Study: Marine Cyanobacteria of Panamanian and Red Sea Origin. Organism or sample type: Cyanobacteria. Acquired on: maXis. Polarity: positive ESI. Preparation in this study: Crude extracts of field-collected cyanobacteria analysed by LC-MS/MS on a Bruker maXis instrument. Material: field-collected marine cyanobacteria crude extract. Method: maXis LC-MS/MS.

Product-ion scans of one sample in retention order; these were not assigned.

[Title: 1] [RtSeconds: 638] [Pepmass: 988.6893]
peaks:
698.4011		77;
697.4061		109;
624.3906		48;
623.3969		158;
623.2928		62;
622.3948		428;
621.3907		999;
390.2986		101;
319.2261		45

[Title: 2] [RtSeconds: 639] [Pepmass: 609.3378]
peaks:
609.3427		999;
607.4135		63;
607.2576		176;
582.3169		74;
581.3113		195;
547.2343		62;
533.2484		54;
522.2979		98;
507.2761		48;
421.2399		57

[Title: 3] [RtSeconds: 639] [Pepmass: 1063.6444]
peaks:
1063.6533		999;
1007.1006		81;
1004.6368		94;
1003.6268		74;
943.5865		70;
698.3995		84;
622.3870		90;
621.4005		64;
535.3157		93;
227.1061		77

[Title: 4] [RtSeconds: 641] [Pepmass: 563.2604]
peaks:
563.2639		999;
506.2505		59;
505.2551		87;
504.2512		300;
503.2435		347;
490.2267		50;
489.2249		78;
477.2609		121;
476.2563		469;
461.2296		55

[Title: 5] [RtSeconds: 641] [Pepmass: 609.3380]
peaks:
609.3408		999;
607.4117		73;
606.4047		68;
581.3165		185;
523.2961		73;
522.2964		98;
422.2347		77;
421.2368		119;
199.1460		86;
145.1050		76

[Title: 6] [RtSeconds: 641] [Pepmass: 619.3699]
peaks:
619.3739		999;
617.2377		436;
616.3666		152;
606.2722		188;
605.2757		826;
574.2773		186;
573.2480		387;
546.2515		173;
545.2529		902;
529.3274		258

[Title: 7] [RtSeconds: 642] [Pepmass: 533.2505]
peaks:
533.2546		999;
506.2632		45;
505.2581		163;
504.2194		32;
503.2391		37;
461.2668		72;
461.2314		37;
460.2189		39;
446.2476		36;
435.2527		43

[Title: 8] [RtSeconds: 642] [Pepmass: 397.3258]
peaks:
397.3271		999;
395.3263		59;
394.3393		42;
379.3307		39;
379.2983		29;
363.2979		24;
325.2424		25;
197.1312		35;
175.1457		22;
144.0780		43

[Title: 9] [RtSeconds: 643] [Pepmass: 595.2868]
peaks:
595.2925		999;
578.2847		76;
577.2812		147;
567.2924		72;
551.2988		94;
550.2869		82;
549.2871		122;
523.3054		141;
476.2167		72;
147.1155		108

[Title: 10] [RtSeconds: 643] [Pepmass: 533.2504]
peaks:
533.2537		999;
506.2586		83;
505.2585		184;
504.2172		55;
503.2445		60;
491.2428		42;
490.2373		44;
461.2663		55;
460.2238		48;
446.2425		41

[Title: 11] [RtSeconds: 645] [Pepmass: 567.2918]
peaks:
567.2947		999;
565.3990		91;
565.2798		328;
549.2836		75;
539.2672		139;
515.2430		88;
503.2415		71;
477.2624		87;
437.2035		75;
121.1021		56

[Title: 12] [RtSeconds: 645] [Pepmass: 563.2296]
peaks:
561.4218		999;
549.2925		258;
523.3007		285;
515.2396		503;
503.2240		229;
501.2220		337;
211.1548		225;
209.1338		260;
157.1008		227;
146.0972		231

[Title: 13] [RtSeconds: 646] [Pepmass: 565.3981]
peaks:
565.4062		999;
563.4299		638;
563.2672		737;
547.2581		705;
533.2517		827;
523.2975		778;
515.2426		931;
503.2415		633;
451.2212		642;
157.0997		678

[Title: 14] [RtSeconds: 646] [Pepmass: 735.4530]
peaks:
735.4562		999;
733.5723		133;
732.4750		222;
620.3768		332;
619.3719		208;
409.3235		138;
311.1558		142;
261.1526		126;
155.1082		275;
113.0942		368

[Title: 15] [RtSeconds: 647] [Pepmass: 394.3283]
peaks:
394.3334		999;
392.3376		444;
392.2774		372;
375.3454		289;
336.3267		311;
334.3158		266;
130.0859		910;
125.1298		400;
107.0841		328;
105.0705		611

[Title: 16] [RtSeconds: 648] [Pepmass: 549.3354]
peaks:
549.3412		999;
489.3220		66;
431.3536		93;
277.2157		74;
225.0761		105;
207.0645		149;
179.0681		83;
171.0982		76;
161.1320		51;
161.0618		66

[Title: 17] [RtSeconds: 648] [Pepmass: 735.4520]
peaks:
735.4563		999;
733.5805		152;
731.5609		111;
620.3755		91;
619.3756		155;
353.3031		154;
303.1147		87;
156.1088		144;
155.1048		371;
113.0940		125

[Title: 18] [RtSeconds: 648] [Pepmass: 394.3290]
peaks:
394.3312		826;
334.3222		356;
242.9524		331;
199.1405		287;
159.1187		297;
159.0896		371;
155.0839		282;
151.0892		282;
130.0865		999;
125.1253		302

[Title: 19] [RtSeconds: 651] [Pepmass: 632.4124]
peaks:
632.4144		999;
630.4087		478;
515.3322		283;
403.2035		234;
251.0894		412;
233.0801		269;
223.0926		287;
209.0838		217;
187.0715		261;
107.0860		189

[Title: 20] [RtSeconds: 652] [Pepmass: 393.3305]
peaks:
393.3335		999;
391.2874		56;
346.3263		65;
336.3266		57;
193.0994		72;
167.0329		96;
157.1041		51;
130.0888		53;
129.0803		63;
107.0860		68

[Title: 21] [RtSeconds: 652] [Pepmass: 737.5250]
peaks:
737.5339		999;
735.4583		193;
734.5688		62;
684.5710		60;
619.3817		59;
429.2891		63;
397.3269		101;
393.3308		118;
164.1552		58;
155.1060		108

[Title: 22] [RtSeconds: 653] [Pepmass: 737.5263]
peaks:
737.5358		999;
735.4995		167;
735.4631		100;
734.5383		81;
733.4918		86;
654.4536		85;
482.3103		86;
430.2068		75;
393.3362		125;
211.1481		72

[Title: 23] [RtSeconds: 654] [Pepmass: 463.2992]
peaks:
463.3018		999;
461.4109		108;
460.4102		67;
444.3528		84;
443.4183		108;
415.3495		56;
191.0021		70;
179.0251		77;
105.0746		103

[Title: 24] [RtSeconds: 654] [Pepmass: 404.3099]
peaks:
404.3132		999;
402.3476		83;
401.3351		165;
383.3251		69;
375.7202		67;
360.3295		62;
310.2335		67;
197.0970		69;
161.0930		68;
123.1134		96

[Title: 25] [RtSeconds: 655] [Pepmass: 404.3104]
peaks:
404.3124		999;
402.3427		320;
401.3385		274;
385.3386		76;
384.3416		100;
383.3278		129;
229.1457		87;
159.0786		92;
157.1006		104;
133.0998		88

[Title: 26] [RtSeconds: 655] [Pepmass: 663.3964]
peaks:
663.4033		999;
661.4513		94;
660.4340		59;
606.3707		76;
605.3607		100;
603.3795		46;
547.3412		41;
545.3371		61;
513.2899		44;
453.2771		50

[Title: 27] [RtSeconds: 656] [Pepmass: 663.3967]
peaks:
663.4015		999;
661.4457		63;
660.4684		44;
606.3690		58;
605.3609		83;
565.2467		41;
546.3392		97;
545.3392		181;
517.3433		33;
453.2716		43

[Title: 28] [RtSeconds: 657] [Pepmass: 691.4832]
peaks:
691.4882		999;
689.5294		138;
689.4916		160;
536.3073		86;
505.4809		72;
451.3144		88;
357.2738		94;
229.1227		71;
216.1870		70;
123.0583		73

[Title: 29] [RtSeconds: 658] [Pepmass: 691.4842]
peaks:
691.4879		999;
689.5084		59;
689.4158		50;
689.3538		48;
688.5079		53;
688.3521		39;
672.4753		45;
316.2230		45;
271.2077		45;
213.1362		37

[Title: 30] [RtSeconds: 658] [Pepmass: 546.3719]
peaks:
546.3771		999;
544.3602		333;
521.2521		82;
505.2558		76;
477.2263		79;
464.2153		94;
437.1970		79;
273.1829		89;
161.0574		90;
105.0712		80

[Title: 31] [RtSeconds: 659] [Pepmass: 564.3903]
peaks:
564.3911		622;
504.2471		637;
503.2411		999;
289.1955		266;
196.1250		297;
195.1169		274;
185.1310		288;
183.1158		349;
131.0858		278;
119.0849		330

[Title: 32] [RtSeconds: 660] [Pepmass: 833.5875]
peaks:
833.5942		999;
830.6546		96;
830.5397		85;
662.9424		82;
662.8759		81;
461.2938		84;
448.3828		80;
423.3177		116;
277.0526		100;
61.9390		78

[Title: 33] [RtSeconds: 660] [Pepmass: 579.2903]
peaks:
579.2945		878;
577.3717		223;
577.2797		999;
562.2875		265;
561.2886		600;
549.2899		241;
504.3572		271;
197.1328		209;
157.0995		204;
145.1021		187

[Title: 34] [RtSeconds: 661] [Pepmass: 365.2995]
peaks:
365.3019		999;
363.3044		119;
363.1721		167;
333.2995		102;
319.2613		189;
269.1691		160;
151.1493		109;
143.0792		109;
131.0888		128;
112.0784		140

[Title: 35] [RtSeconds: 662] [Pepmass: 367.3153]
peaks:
367.3182		999;
365.3038		131;
334.3225		20;
319.2632		42;
251.1961		24;
207.0882		21;
153.1265		17;
151.1138		22;
149.1333		23;
121.1055		21

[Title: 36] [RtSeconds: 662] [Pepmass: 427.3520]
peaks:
427.3562		999;
425.3786		245;
409.3430		276;
407.3643		123;
231.1394		126;
192.1056		159;
191.1068		430;
175.1083		250;
173.0953		550;
145.1024		130

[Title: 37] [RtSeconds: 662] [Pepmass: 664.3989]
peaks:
662.4249		999;
661.4424		340;
661.3010		433;
660.5076		323;
624.3275		302;
605.3576		476;
546.3321		795;
545.3337		586;
522.2979		336;
213.1327		340

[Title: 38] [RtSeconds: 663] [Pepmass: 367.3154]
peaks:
367.3189		999;
365.3018		147;
348.2987		23;
319.2587		23;
209.0849		19;
167.1504		18;
165.1176		22;
159.1185		17;
133.1006		16;
112.9814		17

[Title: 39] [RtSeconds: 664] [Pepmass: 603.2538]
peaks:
603.2609		285;
579.2940		101;
578.2553		82;
575.2659		83;
548.2762		101;
547.2694		999;
505.2246		104;
461.2324		172;
460.2242		127;
447.2164		79

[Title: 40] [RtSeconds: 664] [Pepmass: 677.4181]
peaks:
677.4246		999;
675.4713		154;
675.4119		226;
674.4534		180;
637.3018		306;
602.3452		170;
578.2790		138;
577.2828		145;
535.2747		168;
505.2775		430

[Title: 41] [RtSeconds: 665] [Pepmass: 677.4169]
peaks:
677.4255		999;
675.4573		190;
674.4508		172;
637.3017		127;
617.3980		183;
603.3533		149;
602.3506		225;
565.3026		132;
561.3458		117;
505.2740		168

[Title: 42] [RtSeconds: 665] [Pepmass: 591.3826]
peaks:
591.3906		999;
589.4352		101;
589.2789		140;
565.3052		119;
515.2416		198;
487.2423		180;
479.2703		234;
478.2747		137;
367.1302		102;
223.1583		111

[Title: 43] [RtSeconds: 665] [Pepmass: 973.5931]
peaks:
971.6721		70;
632.2925		66;
631.2835		287;
630.2766		423;
629.2740		999

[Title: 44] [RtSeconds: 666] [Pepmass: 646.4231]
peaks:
646.4290		999;
644.4151		955;
586.4150		99;
584.3926		98;
474.2856		144;
472.2646		142;
256.1299		125;
234.1488		221;
223.0963		135;
177.0935		141

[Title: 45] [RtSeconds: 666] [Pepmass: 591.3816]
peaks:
591.3868		999;
589.4236		110;
589.3882		82;
589.2726		95;
588.4333		114;
588.3839		79;
549.2866		86;
501.2285		71;
479.2600		83;
147.1148		79

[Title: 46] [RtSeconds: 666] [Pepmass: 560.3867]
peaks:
560.3931		999;
558.3771		294;
503.2411		153;
501.2243		309;
448.2657		156;
391.2113		193;
336.1413		157;
197.0815		418;
179.0704		344;
151.0732		214

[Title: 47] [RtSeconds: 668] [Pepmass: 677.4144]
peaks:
677.4196		999;
675.4557		126;
674.4617		103;
630.3505		88;
617.4104		180;
603.3513		233;
602.3489		448;
506.2721		120;
505.2780		203;
271.1489		84

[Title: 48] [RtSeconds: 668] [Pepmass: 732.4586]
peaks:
732.4618		999;
730.5246		215;
730.4488		799;
729.5306		260;
672.4367		201;
671.4252		176;
670.4255		188;
346.1646		213;
306.1680		204;
155.1059		155

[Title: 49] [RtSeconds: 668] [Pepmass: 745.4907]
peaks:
745.4922		999;
742.5150		150;
686.4857		131;
685.4762		163;
663.4997		129;
491.3446		117;
277.1572		115;
211.1144		117;
184.0748		131;
159.1140		117

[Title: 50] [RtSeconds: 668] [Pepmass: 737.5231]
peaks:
737.5268		772;
735.5174		999;
735.4491		176;
734.5677		131;
734.4758		102;
733.5594		87;
688.3605		91;
451.3192		179;
394.3387		114;
393.3123		83

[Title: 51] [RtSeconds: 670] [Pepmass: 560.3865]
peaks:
560.3914		994;
558.3766		999;
448.2692		94;
447.2524		69;
446.2501		121;
391.2049		141;
257.0980		65;
197.0788		105;
179.0690		96;
151.0776		91

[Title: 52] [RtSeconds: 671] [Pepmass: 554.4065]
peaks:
554.4114		999;
462.3559		254;
446.2483		314;
275.1802		190;
254.1404		204;
208.1321		194;
204.1371		206;
197.0748		204;
157.1046		270;
108.0877		210

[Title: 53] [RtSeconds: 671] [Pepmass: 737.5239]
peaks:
737.5339		999;
735.5809		244;
735.5045		374;
734.4689		152;
733.5551		165;
733.4719		106;
451.3222		106;
436.2302		103;
181.0573		100;
149.0939		143

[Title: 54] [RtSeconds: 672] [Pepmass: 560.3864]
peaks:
560.3919		999;
558.3751		990;
448.2658		85;
446.2479		140;
388.2508		80;
372.1775		85;
239.0877		75;
236.1277		141;
197.0788		210;
179.0704		106

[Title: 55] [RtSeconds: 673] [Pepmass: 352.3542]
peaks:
352.3566		999;
350.1906		56;
340.0966		96;
331.3041		94;
305.2032		84;
198.1808		53;
156.1390		73

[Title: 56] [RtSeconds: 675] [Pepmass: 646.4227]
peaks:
646.4283		999;
644.4093		270;
586.4071		220;
474.2834		204;
302.1322		90;
280.1565		134;
262.1425		77;
244.1335		78;
234.1457		101;
216.1403		87

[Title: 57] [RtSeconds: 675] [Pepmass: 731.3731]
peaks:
731.3801		999;
729.5280		340;
688.3914		127;
687.3900		292;
670.3842		88;
669.3763		164;
612.4316		88;
536.2737		375;
535.2715		912;
534.2629		182

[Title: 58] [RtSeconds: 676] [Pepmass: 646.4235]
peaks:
646.4292		999;
644.4158		160;
586.4047		208;
559.2672		66;
534.3030		69;
474.2827		137;
414.2618		79;
280.1536		116;
234.1449		133;
216.1340		110

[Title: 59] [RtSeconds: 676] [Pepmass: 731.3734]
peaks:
731.3824		918;
729.5342		458;
688.3944		134;
687.3865		278;
669.3747		170;
537.2802		192;
536.2726		374;
535.2692		999;
534.2670		339;
306.1685		166

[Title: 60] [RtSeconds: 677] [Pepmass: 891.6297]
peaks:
891.6371		999;
889.5985		117;
888.5901		122;
478.3152		98;
477.3184		274;
439.3382		141;
327.1672		103;
253.1577		98;
187.1440		126;
173.1353		113

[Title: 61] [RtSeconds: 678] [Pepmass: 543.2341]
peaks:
543.2368		999;
532.2465		140;
502.2365		126;
501.2293		216;
500.2208		660;
486.2235		129;
485.1909		205;
484.2275		202;
197.0770		146;
195.1009		125

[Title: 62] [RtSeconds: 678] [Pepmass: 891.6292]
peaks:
891.6364		999;
889.5306		87;
887.5457		84;
518.3718		71;
517.3892		75;
477.3188		253;
296.1645		76;
290.1984		78;
218.0951		70;
205.1609		66

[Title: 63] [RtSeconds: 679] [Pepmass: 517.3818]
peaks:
517.3854		999;
515.3499		41;
514.3731		41;
367.2871		38;
335.1955		32;
301.2188		69;
213.2168		25;
143.0150		70;
133.0271		38;
115.0223		43

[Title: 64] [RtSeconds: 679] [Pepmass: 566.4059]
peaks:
566.4089		485;
564.2698		999;
563.3522		223;
563.2613		962;
536.2748		389;
535.2702		584;
504.2466		324;
503.2399		307;
476.2185		302;
283.2643		251

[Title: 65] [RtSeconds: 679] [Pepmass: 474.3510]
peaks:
474.3560		999;
472.3356		83;
365.1924		74;
283.1886		69;
172.0681		71;
171.0661		391;
154.0591		83;
153.0529		209;
135.0440		110;
125.0589		132

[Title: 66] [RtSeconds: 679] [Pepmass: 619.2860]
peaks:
619.2906		999;
617.4608		101;
617.4178		102;
617.2744		320;
591.2664		125;
559.2664		226;
549.2829		118;
548.2755		182;
547.2698		282;
473.2328		115

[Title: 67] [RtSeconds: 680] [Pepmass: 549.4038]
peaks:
549.4013		200;
547.2693		999;
520.2811		89;
516.2529		101;
505.2584		86;
504.2537		83;
493.3482		82;
476.2177		129;
473.1997		116;
193.1192		96

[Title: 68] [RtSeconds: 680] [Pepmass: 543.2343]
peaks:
543.2415		999;
532.2445		350;
504.2608		454;
501.2190		371;
500.2188		780;
498.2093		510;
487.2490		493;
476.2212		448;
473.1912		493;
179.0703		378

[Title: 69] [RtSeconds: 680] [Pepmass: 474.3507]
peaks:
474.3540		999;
472.3427		38;
455.3452		33;
362.2297		36;
283.1851		35;
252.1209		51;
171.0639		86;
153.0531		62;
125.0597		36;
97.0258		33

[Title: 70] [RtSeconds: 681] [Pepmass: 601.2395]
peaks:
601.2434		999;
599.4464		137;
541.2209		135;
514.2335		93;
513.2300		109;
484.2257		100;
483.2129		210;
482.2046		129;
481.2028		110;
455.2206		93

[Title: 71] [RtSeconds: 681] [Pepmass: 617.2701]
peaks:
617.2737		938;
593.2716		171;
562.2852		170;
561.2832		999;
557.2574		156;
549.2870		216;
547.2693		381;
487.2466		206;
461.2304		237;
460.2257		194

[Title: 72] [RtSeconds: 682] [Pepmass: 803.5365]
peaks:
415.2717		46;
414.2688		241;
413.2669		999;
301.1406		110

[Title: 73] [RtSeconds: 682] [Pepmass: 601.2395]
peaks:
601.2456		999;
599.4042		108;
541.2218		87;
513.2291		89;
509.1913		98;
483.2107		153;
482.2015		99;
349.2084		94;
133.1017		126;
121.1009		103

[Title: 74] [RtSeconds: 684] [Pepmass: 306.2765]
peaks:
306.2788		999;
304.3003		313;
303.9051		54;
297.1235		57;
278.2868		65;
212.2371		101;
109.0503		77

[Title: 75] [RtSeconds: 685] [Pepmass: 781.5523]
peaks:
415.2716		46;
414.2683		315;
413.2663		999;
393.2939		105;
392.2850		212;
391.2820		830;
301.1426		138

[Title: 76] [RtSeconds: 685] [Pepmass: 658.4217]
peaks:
658.4289		999;
656.4426		98;
656.4283		100;
598.4088		150;
538.3857		104;
374.1480		106;
310.1638		113;
292.1558		174;
246.1494		193;
230.1502		102

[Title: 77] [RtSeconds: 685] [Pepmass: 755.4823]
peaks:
639.4144		153;
580.3786		178;
579.3851		130;
392.2879		257;
391.2817		999;
311.2963		140;
197.1177		130;
183.1168		140;
149.0952		125;
109.1015		292

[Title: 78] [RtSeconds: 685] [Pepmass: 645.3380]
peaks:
645.3414		999;
643.2521		412;
642.2664		184;
628.6030		143;
628.3304		212;
627.3311		508;
536.2711		238;
535.2684		465;
517.2587		188;
461.2335		147

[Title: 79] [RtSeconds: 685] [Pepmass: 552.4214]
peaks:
550.2889		800;
549.2854		999;
522.2925		111;
521.2906		98;
448.2210		59;
447.2181		92;
436.2573		69;
435.2527		112;
433.2023		45

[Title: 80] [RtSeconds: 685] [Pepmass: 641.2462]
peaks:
641.2511		999;
639.4713		223;
639.3127		194;
628.3303		176;
627.3300		539;
607.3096		171;
569.2239		252;
567.2092		353;
535.2650		365;
227.1422		176

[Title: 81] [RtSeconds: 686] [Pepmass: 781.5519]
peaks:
781.5617		61;
779.4915		44;
778.5685		70;
415.2749		70;
414.2710		243;
413.2654		999;
393.2936		60;
392.2838		280;
391.2809		908;
301.1407		153

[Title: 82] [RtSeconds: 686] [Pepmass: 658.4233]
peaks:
658.4285		999;
598.4042		94;
487.2863		109;
486.2838		115;
426.2590		89;
292.1543		225;
274.1416		130;
256.1355		94;
246.1478		252;
228.1364		118

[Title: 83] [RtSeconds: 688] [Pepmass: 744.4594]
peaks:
685.4619		779;
684.4437		779;
624.4267		604;
491.3433		999;
391.2825		682;
379.2210		692;
336.1764		789;
318.1701		716;
300.1603		604;
272.1646		697

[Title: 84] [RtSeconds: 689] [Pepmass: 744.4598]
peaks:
744.4655		999;
742.4880		159;
685.4703		94;
684.4362		119;
625.4451		109;
491.3548		92;
318.1713		155;
300.1584		137;
283.1565		106;
184.0761		90

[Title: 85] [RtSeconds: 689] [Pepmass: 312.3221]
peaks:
312.3226		999;
304.1783		66;
265.2427		50;
264.2404		109;
246.2334		44;
180.1828		44;
179.1446		63;
168.1499		46;
163.1476		75;
98.1055		101

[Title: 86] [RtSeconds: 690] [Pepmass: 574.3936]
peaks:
574.3985		86;
572.3922		999;
535.2694		72;
503.2427		149;
501.2294		52;
460.2650		65;
400.2446		65;
248.1273		65;
202.1222		69

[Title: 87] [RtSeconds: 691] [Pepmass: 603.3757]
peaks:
603.3826		999;
601.2401		462;
545.3364		160;
434.2923		187;
294.1720		115;
276.1558		205;
235.1344		146;
234.1521		112;
217.1205		99;
119.0843		101

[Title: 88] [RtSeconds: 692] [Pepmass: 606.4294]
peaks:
606.4337		999;
604.4156		214;
603.3969		255;
434.2844		128;
336.1787		127;
322.1646		162;
276.1584		347;
235.1320		153;
217.1215		234;
190.1293		127

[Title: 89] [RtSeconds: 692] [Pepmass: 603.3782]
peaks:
603.3735		999;
601.4560		928;
600.4182		521;
434.2845		577;
282.1339		312;
276.1565		699;
258.1484		340;
234.1463		332;
224.1129		383;
189.1249		411

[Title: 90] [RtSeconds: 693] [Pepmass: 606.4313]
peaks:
606.4373		999;
604.4257		237;
434.2886		196;
323.1685		183;
322.1603		170;
276.1588		290;
258.1496		280;
217.1236		191;
190.1265		218;
149.0934		195

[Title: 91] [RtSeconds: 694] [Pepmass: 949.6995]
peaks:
488.3593		99;
487.3569		400;
486.3551		999;
374.2273		56

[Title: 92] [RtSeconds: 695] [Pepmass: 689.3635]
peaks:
689.3681		999;
687.4635		94;
687.3546		64;
687.1909		123;
613.1583		86;
537.2725		115;
536.2701		340;
535.2723		453;
507.2668		68;
486.3588		64

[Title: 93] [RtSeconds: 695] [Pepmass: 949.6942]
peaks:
946.6974		104;
945.7240		82;
945.6824		72;
563.2736		72;
488.3620		114;
487.3575		450;
486.3532		999;
374.2349		94;
190.1266		69;
171.1181		67

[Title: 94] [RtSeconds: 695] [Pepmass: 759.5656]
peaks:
759.5727		999;
757.4971		192;
757.3961		568;
739.3839		120;
647.4481		222;
536.2687		200;
535.2685		125;
435.2429		135;
323.1114		138;
184.0708		111

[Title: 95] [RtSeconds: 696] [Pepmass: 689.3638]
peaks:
689.3690		999;
687.5420		36;
687.4785		47;
537.2753		34;
536.2725		173;
535.2711		424;
521.3239		41;
507.2854		62;
493.3608		34;
136.0735		35

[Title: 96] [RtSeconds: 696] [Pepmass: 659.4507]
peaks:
659.4590		999;
657.4891		133;
657.4217		122;
657.3021		208;
547.3336		77;
417.2708		75;
381.2742		103;
357.2486		72;
274.1431		114;
247.1345		114

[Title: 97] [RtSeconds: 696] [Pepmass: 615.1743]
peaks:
615.1777		999;
613.4502		269;
613.1840		709;
587.1796		124;
528.1254		112;
527.1275		208;
515.1766		133;
513.1127		140;
213.1652		155;
161.1271		120

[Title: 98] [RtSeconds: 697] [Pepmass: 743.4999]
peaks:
743.5042		999;
741.6339		45;
741.4947		89;
740.5074		43;
685.4771		53;
605.3718		44;
387.2649		47;
381.3336		58;
318.1655		38;
142.0785		37

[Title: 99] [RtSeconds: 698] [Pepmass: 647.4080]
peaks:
647.4141		999;
645.4953		195;
644.4376		134;
587.3909		165;
565.2734		216;
536.2701		123;
535.2708		159;
263.1285		233;
262.2522		124;
235.1318		186

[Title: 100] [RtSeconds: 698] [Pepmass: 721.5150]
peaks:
721.5200		999;
719.4952		168;
719.4634		130;
718.5335		140;
718.4546		126;
717.5729		120;
704.5225		155;
703.5122		361;
685.4959		116;
381.3382		143
